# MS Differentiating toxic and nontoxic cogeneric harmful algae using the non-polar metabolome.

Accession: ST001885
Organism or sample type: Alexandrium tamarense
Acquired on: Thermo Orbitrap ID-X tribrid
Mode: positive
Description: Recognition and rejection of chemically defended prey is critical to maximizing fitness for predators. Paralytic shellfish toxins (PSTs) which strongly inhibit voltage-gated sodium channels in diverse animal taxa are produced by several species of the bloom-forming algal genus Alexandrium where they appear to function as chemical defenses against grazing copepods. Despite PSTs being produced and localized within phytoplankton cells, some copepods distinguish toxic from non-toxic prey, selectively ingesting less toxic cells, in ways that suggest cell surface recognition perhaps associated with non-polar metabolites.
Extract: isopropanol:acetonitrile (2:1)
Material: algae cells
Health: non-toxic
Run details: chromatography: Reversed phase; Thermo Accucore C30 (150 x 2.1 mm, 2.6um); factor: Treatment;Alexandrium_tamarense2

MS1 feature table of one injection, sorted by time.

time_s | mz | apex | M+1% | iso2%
413 | 1146.818 | 1.0e6 | - | -
413 | 690.603 | 1.0e6 | 50 | -
413 | 946.692 | 1.0e6 | 75 | -
413 | 1178.866 | 8.7e5 | 73 | -
413 | 828.708 | 8.1e5 | - | -
413 | 887.674 | 8.1e5 | 69 | -
413 | 1072.802 | 6.7e5 | 62 | -
413 | 904.761 | 6.4e5 | - | -
413 | 563.587 | 5.9e5 | - | -
414 | 553.519 | 4.5e6 | 35 | -
414 | 916.739 | 3.2e6 | 73 | -
414 | 861.680 | 2.0e6 | - | -
414 | 1002.812 | 2.0e6 | 77 | 26
414 | 654.640 | 1.8e6 | 46 | -
414 | 598.577 | 1.1e6 | - | -
414 | 656.583 | 9.2e5 | 61 | -
414 | 1125.795 | 8.5e5 | - | -
414 | 872.734 | 7.8e5 | 54 | -
414 | 297.279 | 7.4e5 | - | -
414 | 813.659 | 7.1e5 | - | -
414 | 930.777 | 6.0e5 | 71 | -
414 | 876.729 | 5.9e5 | - | -
414 | 820.646 | 2.2e6 | 57 | 16
414 | 837.601 | 1.8e6 | 73 | -
414 | 1096.803 | 9.9e5 | 65 | -
414 | 952.796 | 8.6e5 | 59 | -
414 | 1078.865 | 8.2e5 | 46 | -
414 | 928.739 | 7.0e5 | 66 | -
414 | 900.765 | 6.9e5 | 88 | -
414 | 914.781 | 6.2e5 | 49 | -
415 | 890.687 | 1.1e6 | 62 | -
415 | 659.467 | 7.8e5 | 61 | -
415 | 812.656 | 6.2e5 | - | -
415 | 961.769 | 8.3e5 | - | -
415 | 1166.865 | 7.7e5 | 64 | 27
416 | 937.689 | 3.6e6 | 69 | 29
416 | 1742.140 | 1.8e6 | 138 | 76
416 | 1014.755 | 1.7e6 | 90 | 26
416 | 1016.828 | 1.3e6 | 51 | 24
416 | 835.643 | 1.3e6 | 73 | -
416 | 893.555 | 1.2e6 | 57 | -
416 | 901.584 | 1.0e6 | 81 | -
416 | 886.745 | 6.2e5 | - | -
416 | 1224.865 | 5.8e5 | 95 | -
416 | 744.593 | 4.8e6 | 57 | 17
416 | 1178.917 | 2.5e6 | 97 | 33
416 | 970.785 | 1.7e6 | - | -
416 | 994.786 | 1.6e6 | 69 | -
416 | 915.648 | 1.6e6 | 66 | 29
416 | 1192.881 | 1.1e6 | 83 | 30
416 | 780.629 | 7.9e5 | 68 | -
416 | 727.566 | 6.0e5 | - | -
417 | 980.770 | 2.5e6 | 84 | 22
417 | 908.734 | 2.3e6 | - | -
417 | 891.647 | 1.6e6 | 66 | -
417 | 834.719 | 1.4e6 | 68 | -
417 | 914.724 | 1.1e6 | - | -
418 | 965.663 | 3.2e6 | 60 | 29
418 | 898.692 | 3.0e6 | 68 | 24
418 | 988.739 | 2.3e6 | 78 | 32
418 | 872.677 | 2.3e6 | 83 | -
418 | 768.671 | 9.7e5 | 56 | -
418 | 738.604 | 9.5e5 | - | -
418 | 173.448 | 9.3e5 | - | -
418 | 1016.849 | 8.6e5 | 75 | -
418 | 856.682 | 7.5e5 | 71 | -
418 | 972.708 | 7.2e5 | 47 | -
418 | 982.750 | 7.1e5 | 70 | -
418 | 1006.786 | 4.9e6 | 88 | 34
418 | 1030.786 | 4.4e6 | 75 | -
418 | 1020.802 | 3.4e6 | 74 | 34
418 | 1044.802 | 3.1e6 | 70 | -
418 | 941.663 | 2.6e6 | 63 | 27
418 | 1081.308 | 1.6e6 | 91 | 80
418 | 946.771 | 1.6e6 | 56 | -
418 | 964.721 | 1.5e6 | - | -
418 | 794.687 | 9.4e5 | - | -
418 | 808.682 | 7.1e5 | 37 | -
418 | 778.671 | 6.7e5 | 73 | -
419 | 1004.849 | 4.2e6 | 69 | 27
419 | 862.692 | 2.5e6 | 64 | 18
419 | 631.564 | 1.9e6 | 47 | -
419 | 964.739 | 1.9e6 | - | -
419 | 331.284 | 1.3e6 | - | -
419 | 313.274 | 9.7e5 | - | -
419 | 1042.844 | 9.0e5 | 77 | 36
419 | 1313.048 | 7.1e5 | 83 | -
419 | 918.755 | 4.3e6 | 65 | -
419 | 978.833 | 4.0e6 | 73 | 27
419 | 839.616 | 2.8e6 | 58 | 19
419 | 909.738 | 1.8e6 | - | -
419 | 837.658 | 1.7e6 | 80 | 22
419 | 1218.949 | 1.1e6 | 96 | 50
419 | 654.640 | 1.0e6 | - | -
419 | 948.786 | 9.9e5 | 66 | -
419 | 684.614 | 7.1e5 | 70 | -
419 | 1241.142 | 6.8e5 | - | -
419 | 861.737 | 6.0e5 | 58 | -
420 | 917.579 | 2.8e6 | 54 | 16
420 | 963.705 | 2.7e6 | 61 | 27
420 | 822.661 | 2.1e6 | 55 | -
420 | 652.624 | 2.1e6 | 38 | -
420 | 810.661 | 1.4e6 | 62 | -
420 | 916.797 | 7.9e5 | 56 | -
420 | 746.630 | 6.1e5 | - | -
420 | 685.483 | 5.9e5 | - | -
420 | 902.781 | 1.4e6 | 52 | -
420 | 1028.828 | 1.2e6 | 92 | -
420 | 1042.805 | 9.0e5 | 87 | -
420 | 740.619 | 8.2e5 | 69 | -
420 | 549.488 | 6.2e5 | - | -
421 | 796.682 | 5.0e6 | 52 | 19
421 | 712.588 | 3.8e6 | 49 | 13
421 | 929.615 | 2.7e6 | 52 | 22
421 | 1068.820 | 2.3e6 | 51 | -
421 | 992.791 | 1.4e6 | 65 | -
421 | 695.561 | 1.1e6 | 53 | -
421 | 892.703 | 1.0e6 | 70 | -
421 | 1573.967 | 9.6e5 | 111 | 65
421 | 942.754 | 7.9e5 | - | -
421 | 915.705 | 7.6e5 | 46 | -
421 | 987.783 | 6.7e5 | - | -
421 | 734.630 | 6.6e5 | 40 | -
421 | 910.750 | 3.1e6 | 73 | -
421 | 917.663 | 1.6e6 | 59 | -
421 | 808.703 | 1.3e6 | 54 | -
421 | 864.729 | 6.9e5 | 60 | -
422 | 928.739 | 9.4e5 | 65 | -
422 | 832.682 | 9.3e5 | 74 | -
422 | 1077.758 | 9.2e5 | 63 | 36
422 | 847.664 | 7.0e5 | - | -
422 | 785.649 | 7.0e5 | - | -
422 | 982.786 | 4.9e6 | 73 | 23
422 | 970.786 | 3.3e6 | 60 | -
422 | 996.802 | 2.4e6 | 94 | 33
422 | 940.739 | 1.5e6 | - | -
422 | 914.745 | 1.1e6 | 73 | -
422 | 940.760 | 6.7e5 | 56 | -
422 | 1831.381 | 6.1e5 | 92 | 74
423 | 967.679 | 4.1e6 | 68 | 25
423 | 990.755 | 3.3e6 | 85 | -
423 | 1606.153 | 1.2e6 | 125 | 59
423 | 945.610 | 9.6e5 | 89 | -
423 | 991.679 | 9.0e5 | 87 | -
423 | 990.797 | 7.5e5 | 66 | -
423 | 1004.828 | 7.3e5 | 61 | -
423 | 1158.818 | 7.1e5 | 94 | -
424 | 882.697 | 3.2e6 | 72 | 22
424 | 697.718 | 2.5e6 | 49 | 19
424 | 898.692 | 2.0e6 | - | -
424 | 1056.802 | 1.8e6 | 82 | -
424 | 784.645 | 1.5e6 | - | -
424 | 928.797 | 1.4e6 | 69 | -
424 | 918.718 | 1.3e6 | 79 | 20
424 | 1070.817 | 1.3e6 | 54 | -
424 | 711.734 | 1.3e6 | 55 | -
424 | 864.687 | 9.3e5 | - | -
424 | 1014.755 | 9.2e5 | - | -
424 | 954.777 | 7.5e5 | - | -
424 | 756.672 | 6.5e5 | - | -
424 | 1907.413 | 6.5e5 | 107 | -
424 | 742.635 | 4.8e6 | 54 | 19
424 | 810.697 | 9.8e5 | 51 | -
424 | 942.812 | 8.3e5 | 55 | -
424 | 784.703 | 7.3e5 | 61 | -
424 | 938.781 | 6.9e5 | - | -
424 | 1124.834 | 6.3e5 | 93 | -
425 | 1056.820 | 3.5e6 | 65 | 17
425 | 906.755 | 3.3e6 | 69 | 20
425 | 920.770 | 2.0e6 | 75 | -
425 | 841.632 | 1.3e6 | 56 | 19
425 | 864.706 | 1.0e6 | - | -
425 | 1030.805 | 1.0e6 | 57 | -
425 | 1250.881 | 9.8e5 | 94 | 38
425 | 1050.785 | 3.9e6 | 66 | 22
425 | 716.619 | 3.1e6 | 51 | 17
425 | 815.674 | 8.3e5 | 42 | -
425 | 824.713 | 7.4e5 | 43 | -
425 | 989.720 | 7.1e5 | - | -
426 | 834.719 | 2.5e6 | 54 | -
426 | 810.719 | 1.4e6 | 68 | 22
426 | 862.713 | 8.4e5 | 57 | -
426 | 839.674 | 7.8e5 | 80 | -
426 | 932.792 | 6.2e5 | 79 | -
426 | 859.722 | 4.7e6 | 28 | -
426 | 972.802 | 3.7e6 | 69 | 34
426 | 893.663 | 2.3e6 | 61 | 20
426 | 760.645 | 2.0e6 | 53 | -
426 | 917.743 | 1.7e6 | - | -
426 | 1155.327 | 1.7e6 | 85 | 67
426 | 794.666 | 1.5e6 | 57 | -
426 | 1506.122 | 8.0e5 | 127 | 61
426 | 585.451 | 6.3e5 | - | -
427 | 943.679 | 5.0e6 | 65 | 21
427 | 966.755 | 3.8e6 | 67 | -
427 | 863.674 | 2.6e6 | 60 | -
427 | 696.614 | 1.1e6 | - | -
427 | 960.765 | 6.7e5 | - | -
427 | 994.786 | 6.6e5 | 88 | -
427 | 1809.394 | 5.9e5 | 98 | -
427 | 746.666 | 5.7e5 | - | -
427 | 642.603 | 4.1e6 | 41 | 11
427 | 878.745 | 1.3e6 | 76 | -
427 | 1010.781 | 9.0e5 | 87 | -
427 | 904.760 | 7.5e5 | 65 | -
427 | 1268.176 | 6.6e5 | - | -
427 | 1859.410 | 6.1e5 | 137 | -
428 | 1072.833 | 3.8e6 | 77 | 43
428 | 993.694 | 3.3e6 | 84 | 26
428 | 950.723 | 1.6e6 | 67 | 32
428 | 929.616 | 1.5e6 | 72 | 27
428 | 647.559 | 1.2e6 | 35 | -
428 | 1272.128 | 9.0e5 | - | -
428 | 854.745 | 8.5e5 | 65 | -
428 | 607.566 | 8.4e5 | - | -
428 | 1909.428 | 7.4e5 | 118 | 106
428 | 814.714 | 6.7e5 | 58 | -
429 | 1016.770 | 2.6e6 | 66 | -
429 | 1341.079 | 8.5e5 | 123 | -
429 | 173.449 | 8.4e5 | - | -
429 | 1113.878 | 6.9e5 | 75 | -
429 | 867.642 | 6.7e5 | - | -
429 | 565.603 | 6.7e5 | - | -
429 | 1807.382 | 6.1e5 | 95 | -
429 | 1000.739 | 6.0e5 | 89 | -
429 | 948.787 | 2.1e6 | 70 | 14
429 | 1070.836 | 1.9e6 | 70 | -
429 | 936.766 | 1.4e6 | 80 | -
429 | 1032.880 | 8.6e5 | 79 | -
429 | 1858.400 | 6.6e5 | - | -
430 | 684.614 | 2.1e6 | 42 | -
430 | 867.647 | 1.4e6 | - | -
430 | 748.645 | 9.5e5 | 66 | 48
430 | 1018.864 | 8.8e5 | 86 | -
430 | 1519.169 | 6.4e5 | 119 | 93
430 | 1299.032 | 6.1e5 | 95 | -
430 | 970.786 | 5.0e6 | 74 | -
430 | 944.770 | 4.4e6 | 72 | -
430 | 891.647 | 3.4e6 | 55 | -
430 | 848.677 | 2.6e6 | 56 | 16
430 | 865.632 | 2.4e6 | 59 | -
430 | 798.661 | 2.0e6 | 64 | 18
430 | 824.677 | 1.2e6 | 76 | -
430 | 920.734 | 9.5e5 | 53 | -
430 | 890.704 | 9.0e5 | - | -
430 | 782.666 | 8.5e5 | - | -
430 | 843.542 | 7.9e5 | 52 | -
430 | 928.760 | 7.8e5 | 81 | -
430 | 954.812 | 6.6e5 | - | -
430 | 764.656 | 6.6e5 | 61 | -
430 | 891.727 | 6.5e5 | - | -
430 | 882.755 | 6.4e5 | 54 | -
431 | 945.610 | 4.9e6 | 62 | 22
431 | 787.664 | 1.8e6 | - | -
431 | 1601.999 | 1.1e6 | 92 | -
431 | 863.753 | 9.4e5 | - | -
431 | 954.776 | 8.3e5 | 86 | -
431 | 841.690 | 8.1e5 | 43 | -
431 | 888.765 | 1.2e6 | 57 | 29
431 | 1456.106 | 1.2e6 | 105 | 36
432 | 992.770 | 2.5e6 | 63 | 23
432 | 930.812 | 1.3e6 | - | -
432 | 985.805 | 1.1e6 | 52 | -
432 | 838.750 | 1.1e6 | 66 | -
432 | 916.730 | 4.7e6 | - | -
432 | 1048.833 | 3.8e6 | 72 | 36
432 | 969.694 | 3.6e6 | 66 | 28
432 | 998.817 | 1.3e6 | 74 | 25
432 | 919.679 | 1.1e6 | - | -
433 | 1229.346 | 1.7e6 | 109 | 82
433 | 1419.138 | 1.4e6 | 95 | 50
433 | 1445.153 | 1.3e6 | 90 | 45
433 | 587.467 | 9.0e5 | 34 | -
433 | 1962.463 | 6.1e5 | - | -
433 | 1098.848 | 4.3e6 | 91 | 34
433 | 1042.786 | 2.4e6 | 87 | 28
433 | 992.849 | 2.4e6 | 58 | 25
433 | 912.765 | 2.3e6 | - | -
433 | 865.689 | 2.3e6 | 68 | 23
433 | 926.723 | 1.8e6 | 74 | 38
433 | 1006.865 | 1.4e6 | 69 | -
433 | 917.721 | 9.8e5 | 61 | -
433 | 796.660 | 6.7e5 | - | -
433 | 944.828 | 6.4e5 | - | -
434 | 922.771 | 3.8e6 | 62 | 17
434 | 843.647 | 3.0e6 | 82 | 17
434 | 392.288 | 1.6e6 | 13 | -
435 | 922.786 | 4.6e6 | 70 | 24
435 | 884.734 | 4.2e6 | 69 | -
435 | 786.701 | 3.8e6 | 53 | 13
435 | 800.716 | 1.9e6 | - | -
435 | 867.727 | 1.2e6 | 39 | -
435 | 780.651 | 7.6e5 | - | -
435 | 1835.413 | 6.8e5 | 88 | 62
435 | 361.222 | 6.2e5 | - | -
435 | 986.781 | 6.1e5 | - | -
435 | 894.754 | 5.7e5 | 80 | -
435 | 850.692 | 3.4e6 | 51 | 16
435 | 867.648 | 2.9e6 | 60 | -
435 | 801.720 | 1.6e6 | - | -
435 | 1759.382 | 1.0e6 | 133 | -
435 | 1733.365 | 1.0e6 | 98 | 89
435 | 1709.365 | 1.0e6 | 83 | 46
435 | 931.816 | 8.0e5 | - | -
435 | 945.831 | 6.3e5 | - | -
436 | 946.786 | 4.3e6 | 64 | -
436 | 916.739 | 3.7e6 | 68 | 31
436 | 1739.325 | 8.9e5 | - | -
436 | 782.702 | 6.6e5 | - | -
436 | 744.651 | 1.3e6 | 55 | -
436 | 1038.812 | 6.8e5 | - | -
437 | 938.781 | 3.5e6 | 76 | -
437 | 836.734 | 3.2e6 | 61 | -
437 | 900.708 | 1.6e6 | 59 | -
437 | 877.711 | 1.5e6 | - | -
437 | 1076.862 | 1.4e6 | 65 | 42
437 | 956.828 | 1.4e6 | 57 | 20
437 | 946.749 | 7.6e5 | 64 | -
437 | 943.736 | 7.4e5 | 67 | -
437 | 870.755 | 6.8e5 | 47 | -
437 | 920.828 | 5.8e5 | - | -
437 | 762.661 | 3.6e6 | 64 | 15
437 | 906.812 | 1.3e6 | 62 | -
437 | 712.645 | 1.1e6 | 72 | -
437 | 1146.943 | 1.1e6 | 70 | 37
437 | 774.661 | 9.9e5 | 59 | -
437 | 856.739 | 9.5e5 | 73 | -
437 | 832.740 | 9.2e5 | 51 | -
437 | 369.352 | 7.7e5 | - | -
437 | 1084.852 | 7.4e5 | - | -
437 | 173.449 | 6.3e5 | - | -
437 | 577.519 | 5.8e5 | - | -
438 | 1060.833 | 5.0e6 | 78 | 30
438 | 812.677 | 4.9e6 | 55 | 18
438 | 1096.852 | 3.9e6 | 64 | 21
438 | 1074.849 | 3.4e6 | 75 | -
438 | 1024.833 | 3.3e6 | 65 | 32
438 | 1018.786 | 1.7e6 | 86 | 28
438 | 698.630 | 8.3e5 | - | -
438 | 882.755 | 6.8e5 | - | -
438 | 914.781 | 6.8e5 | 69 | -
438 | 970.844 | 6.3e5 | - | -
438 | 1086.818 | 5.9e5 | 79 | -
438 | 838.729 | 4.0e6 | 65 | 19
438 | 995.710 | 3.3e6 | 91 | 28
438 | 945.694 | 3.2e6 | 57 | 19
438 | 737.608 | 2.0e6 | 70 | 15
438 | 968.770 | 1.8e6 | 75 | -
438 | 1110.848 | 7.6e5 | 93 | -
438 | 919.758 | 6.8e5 | - | -
438 | 1160.958 | 6.5e5 | 87 | -
439 | 754.635 | 2.8e6 | 63 | 16
439 | 891.705 | 2.1e6 | 61 | 24
439 | 812.734 | 1.4e6 | 56 | -
439 | 952.739 | 1.1e6 | 62 | -
439 | 817.690 | 7.9e5 | 43 | -
439 | 889.768 | 7.1e5 | - | -
439 | 1045.726 | 7.0e5 | 74 | -
439 | 962.781 | 6.9e5 | 56 | -
439 | 864.763 | 6.6e5 | 56 | -
439 | 1085.855 | 6.5e5 | 46 | 65
440 | 1402.968 | 3.6e6 | 101 | 47
440 | 720.650 | 1.7e6 | 46 | -
440 | 784.703 | 1.5e6 | 62 | -
440 | 1012.796 | 6.2e5 | 100 | -
440 | 1303.364 | 1.5e6 | 85 | 91
440 | 843.705 | 1.2e6 | 58 | -
440 | 871.823 | 1.1e6 | 55 | -
440 | 885.839 | 9.2e5 | 70 | -
440 | 1838.433 | 6.9e5 | - | -
441 | 945.610 | 1.4e6 | 60 | 19
441 | 1327.063 | 9.8e5 | 103 | 44
441 | 893.743 | 9.5e5 | - | -
441 | 1505.153 | 9.0e5 | 79 | 53
441 | 919.679 | 4.8e6 | 65 | 23
441 | 948.802 | 3.9e6 | 67 | 27
441 | 869.663 | 3.0e6 | 72 | 17
441 | 838.750 | 2.5e6 | 67 | 17
441 | 862.750 | 2.4e6 | 62 | -
441 | 784.718 | 1.5e6 | 62 | 20
441 | 775.621 | 1.1e6 | 75 | -
441 | 800.677 | 1.1e6 | 54 | -
441 | 715.545 | 6.6e5 | 57 | -
441 | 1762.401 | 6.6e5 | - | -
441 | 810.719 | 6.2e5 | 59 | -
441 | 1064.828 | 6.0e5 | 92 | -
442 | 876.708 | 2.8e6 | - | -
442 | 942.755 | 2.4e6 | 80 | -
442 | 972.765 | 6.3e5 | 73 | -
443 | 1447.169 | 4.6e6 | 95 | 47
443 | 1473.185 | 2.4e6 | 100 | 41
443 | 1421.153 | 1.5e6 | 105 | 57
443 | 1066.786 | 1.3e6 | 73 | 39
443 | 913.621 | 1.1e6 | - | -
443 | 882.776 | 7.9e5 | 63 | -
443 | 858.755 | 4.5e6 | 59 | 17
443 | 872.771 | 3.0e6 | 67 | 20
443 | 793.632 | 2.6e6 | 45 | 16
443 | 816.708 | 1.4e6 | 62 | 25
443 | 1561.216 | 7.2e5 | 50 | 31
